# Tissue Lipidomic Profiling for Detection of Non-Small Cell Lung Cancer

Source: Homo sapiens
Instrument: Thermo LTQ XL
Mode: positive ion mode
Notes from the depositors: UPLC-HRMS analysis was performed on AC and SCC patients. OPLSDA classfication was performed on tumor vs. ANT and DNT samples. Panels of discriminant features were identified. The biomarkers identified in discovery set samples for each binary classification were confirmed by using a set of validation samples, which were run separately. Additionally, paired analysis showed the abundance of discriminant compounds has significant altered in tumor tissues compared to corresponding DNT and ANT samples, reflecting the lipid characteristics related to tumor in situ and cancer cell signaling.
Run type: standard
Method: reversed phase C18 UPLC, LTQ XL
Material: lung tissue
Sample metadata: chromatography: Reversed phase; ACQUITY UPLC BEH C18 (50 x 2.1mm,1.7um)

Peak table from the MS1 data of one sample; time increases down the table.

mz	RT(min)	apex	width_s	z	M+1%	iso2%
199.2724	15.49	1.8e3	23	-	-	-
163.1318	15.49	1.5e3	26	-	-	-
228.1941	15.53	1.2e4	33	-	-	-
392.2890	15.53	1.2e4	64	-	-	-
151.0960	15.53	9.4e3	16	-	-	-
770.6603	15.53	8.3e3	9	-	-	-
329.2851	15.53	7.7e3	12	-	-	-
384.3538	15.53	7.7e3	49	-	-	-
384.3347	15.53	6.9e3	26	-	-	-
663.5242	15.53	6.7e3	12	1	62	-
84.0773	15.53	6.6e3	31	-	-	-
431.4070	15.53	6.5e3	33	-	-	-
356.3134	15.53	5.4e3	14	-	-	-
171.1498	15.53	5.0e3	28	-	-	-
70.9343	15.53	4.5e3	52	-	-	-
388.3900	15.53	3.9e3	56	-	-	-
111.0904	15.53	3.5e3	28	-	-	-
1230.0404	15.53	3.5e3	19	-	-	-
318.2981	15.53	2.8e3	54	-	-	-
146.1638	15.53	2.7e3	40	-	-	-
282.9272	15.53	2.7e3	31	-	-	-
279.1508	15.53	2.6e3	75	-	-	-
180.0793	15.53	2.5e3	161	-	-	-
231.1146	15.53	2.4e3	35	-	-	-
60.4358	15.53	2.3e3	31	-	-	-
320.9680	15.53	2.1e3	33	-	-	-
328.2613	15.53	2.0e3	28	-	-	-
203.2218	15.53	1.9e3	42	-	-	-
237.0895	15.57	1.1e4	158	-	-	-
116.0694	15.57	8.3e3	56	-	-	-
127.1217	15.57	6.5e3	26	-	-	-
280.5221	15.57	1.4e3	38	-	-	-
158.9641	15.61	5.8e3	38	-	-	-
186.0443	15.61	2.9e3	9	-	-	-
172.1512	15.61	2.5e3	19	-	-	-
149.0219	15.61	2.4e3	63	-	-	-
104.0861	15.61	2.0e3	26	-	-	-
69.6357	15.61	1.8e3	66	-	-	-
386.3549	15.65	3.6e3	73	-	-	-
177.0343	15.65	3.4e3	54	-	-	-
401.3712	15.65	2.5e3	45	-	-	-
88.5703	15.65	2.3e3	61	-	-	-
199.2827	15.69	7.2e3	26	-	-	-
121.1148	15.69	2.8e3	45	-	-	-
139.0492	15.69	1.6e3	33	-	-	-
84.0783	15.73	8.8e3	9	-	-	-
218.1387	15.73	4.8e3	19	-	-	-
457.4328	15.73	3.1e3	99	-	-	-
358.3690	15.73	3.1e3	45	-	-	-
618.8335	15.73	2.9e3	19	-	-	-
125.9850	15.73	2.2e3	17	-	-	-
193.9722	15.73	2.0e3	45	-	-	-
252.1589	15.73	1.4e3	19	-	-	-
373.3442	15.77	8.7e3	16	1	36	-
328.2868	15.77	6.8e3	14	-	-	-
239.1471	15.77	3.1e3	57	-	-	-
315.7331	15.77	2.3e3	19	-	-	-
384.3348	15.81	5.1e3	57	-	-	-
168.1235	15.81	4.3e3	19	-	-	-
413.2678	15.81	3.6e3	19	-	-	-
279.1531	15.81	2.8e3	19	-	-	-
429.3890	15.81	2.3e3	21	-	-	-
205.0727	15.81	2.2e3	24	-	-	-
53.5335	15.81	1.4e3	17	-	-	-
102.0889	15.84	6.2e3	17	-	-	-
388.3953	15.84	2.5e3	21	-	-	-
107.9657	15.84	2.3e3	47	-	-	-
121.1117	15.84	1.8e3	17	-	-	-
138.0517	15.84	1.6e3	17	-	-	-
89.8313	15.84	1.3e3	21	-	-	-
218.2099	15.88	2.4e3	24	-	-	-
106.9494	15.88	2.2e3	40	-	-	-
324.2192	15.92	5.9e3	33	-	-	-
96.0465	15.92	5.8e3	66	-	-	-
197.4509	15.92	2.1e3	17	-	-	-
359.3687	15.92	1.9e3	21	-	-	-
224.9548	15.92	1.2e3	19	-	-	-
158.0796	15.92	1.2e3	14	-	-	-
199.2870	15.96	6.7e3	14	-	-	-
88.5716	15.96	1.7e3	24	-	-	-
251.1417	16.00	1.5e3	24	-	-	-
199.2841	16.04	6.0e3	33	-	-	-
429.7633	16.04	4.1e3	12	-	-	-
174.1276	16.04	2.7e3	33	-	-	-
412.3747	16.04	2.2e3	24	-	-	-
130.1587	16.04	2.1e3	26	-	-	-
295.0012	16.04	1.8e3	12	-	-	-
1142.2620	16.04	1.8e3	28	-	-	-
68.7623	16.04	1.5e3	28	-	-	-
149.0218	16.08	3.9e3	14	-	-	-
329.2890	16.08	3.3e3	52	-	-	-
62.0672	16.08	2.7e3	50	-	-	-
205.0731	16.08	2.3e3	28	-	-	-
315.7455	16.08	2.0e3	12	-	-	-
338.3320	16.12	2.9e3	24	-	-	-
101.0698	16.12	2.6e3	87	-	-	-
186.0444	16.12	2.5e3	17	-	-	-
226.9515	16.12	2.2e3	17	-	-	-
121.1259	16.16	6.7e3	12	-	-	-
281.1637	16.16	3.1e3	47	-	-	-
383.3964	16.16	1.8e3	33	-	-	-
177.1011	16.16	1.6e3	38	-	-	-
136.0749	16.16	1.6e3	21	-	-	-
199.2885	16.16	1.3e3	17	-	-	-
84.0785	16.20	1.1e4	19	-	-	-
197.3647	16.20	9.1e3	31	-	-	-
199.2796	16.20	6.5e3	52	-	-	-
268.0739	16.20	4.2e3	24	-	-	-
212.1499	16.20	3.7e3	68	-	-	-
80.0235	16.20	2.6e3	19	-	-	-
141.1009	16.20	2.1e3	47	-	-	-
180.1005	16.20	1.6e3	31	-	-	-
218.1393	16.24	4.4e3	21	-	-	-
797.1092	16.24	4.4e3	54	-	-	-
244.1908	16.24	3.0e3	59	-	-	-
300.2000	16.24	2.0e3	40	-	-	-
115.1217	16.24	2.0e3	71	-	-	-
166.1060	16.24	1.7e3	35	-	-	-
246.2410	16.24	1.6e3	12	-	-	-
302.3031	16.24	1.6e3	24	-	-	-
320.9683	16.24	1.5e3	33	-	-	-
184.1680	16.28	5.3e3	106	-	-	-
195.1234	16.28	3.7e3	42	-	-	-
110.0588	16.28	3.0e3	61	-	-	-
401.3694	16.28	2.4e3	12	-	-	-
220.9328	16.28	2.2e3	54	-	-	-
172.1333	16.28	2.2e3	24	-	-	-
61.0272	16.28	1.2e3	31	-	-	-
136.0609	16.32	8.9e3	14	-	-	-
149.0218	16.32	2.3e3	38	-	-	-
112.0494	16.32	2.2e3	40	-	-	-
187.1267	16.32	1.6e3	40	-	-	-
240.1429	16.32	1.5e3	21	-	-	-
326.2704	16.36	1.7e3	33	-	-	-
214.0902	16.36	1.6e3	21	-	-	-
422.3014	16.36	1.6e3	33	-	-	-
105.4081	16.36	1.1e3	24	-	-	-
280.2613	16.40	2.6e3	33	-	-	-
123.1254	16.40	2.0e3	61	-	-	-
86.0589	16.40	1.8e3	12	-	-	-
252.1597	16.44	2.2e3	28	-	-	-
197.2838	16.44	2.1e3	28	-	-	-
65.0181	16.44	1.9e3	28	-	-	-
197.4449	16.44	1.6e3	28	-	-	-
199.2743	16.47	3.6e3	52	-	-	-
370.2931	16.47	2.0e3	21	-	-	-
148.9340	16.47	1.7e3	35	-	-	-
54.0009	16.47	1.3e3	24	-	-	-
168.1234	16.51	5.6e3	26	-	-	-
338.3283	16.51	3.5e3	68	-	-	-
279.1648	16.51	3.3e3	49	-	-	-
216.9211	16.51	3.1e3	26	-	-	-
133.1040	16.51	2.3e3	71	-	-	-
186.1477	16.51	1.8e3	12	-	-	-
119.0885	16.51	1.6e3	17	-	-	-
160.1320	16.51	1.4e3	21	-	-	-
146.1639	16.55	2.6e3	49	-	-	-
197.4501	16.55	2.0e3	47	-	-	-
152.0705	16.59	4.8e3	19	-	-	-
966.9725	16.59	3.1e3	21	-	-	-
102.0870	16.59	1.7e3	12	-	-	-
102.1293	16.59	1.7e3	16	-	-	-
191.0087	16.59	1.5e3	17	-	-	-
429.3908	16.63	2.6e3	35	-	-	-
53.9863	16.63	1.9e3	19	-	-	-
88.5699	16.63	1.5e3	16	-	-	-
122.0798	16.67	3.4e3	85	-	-	-
437.3469	16.67	3.1e3	40	-	-	-
188.1266	16.67	2.7e3	54	-	-	-
127.1229	16.67	2.2e3	19	-	-	-
428.3346	16.67	2.0e3	38	-	-	-
104.0866	16.71	2.9e3	73	-	-	-
141.1545	16.71	2.6e3	87	-	-	-
197.2892	16.71	2.6e3	47	-	-	-
136.0745	16.71	1.8e3	31	-	-	-
320.9680	16.71	1.8e3	21	-	-	-
197.3683	16.75	1.0e4	45	-	-	-
178.1250	16.75	2.8e3	24	-	-	-
708.5128	16.75	2.1e3	38	-	-	-
53.9941	16.75	1.7e3	33	-	-	-
110.0587	16.75	1.6e3	35	-	-	-
124.0955	16.75	1.3e3	19	-	-	-
384.3367	16.79	4.6e3	57	-	-	-
121.1305	16.79	3.7e3	12	-	-	-
121.1120	16.79	3.3e3	56	-	-	-
128.0695	16.79	2.9e3	108	-	-	-
382.3300	16.79	2.0e3	38	-	-	-
163.1315	16.79	2.0e3	35	-	-	-
96.0465	16.83	6.8e3	24	-	-	-
1230.0325	16.83	2.4e3	26	-	-	-
89.8312	16.83	1.7e3	40	-	-	-
237.0918	16.87	4.0e3	31	-	-	-
88.5687	16.87	2.8e3	54	-	-	-
206.0877	16.87	2.4e3	47	-	-	-
84.0846	16.87	2.0e3	14	-	-	-
158.0802	16.87	1.5e3	35	-	-	-
199.2682	16.87	1.5e3	28	-	-	-
250.9707	16.87	1.4e3	14	-	-	-
199.2767	16.91	6.6e3	21	-	-	-
967.0274	16.91	2.9e3	19	-	-	-
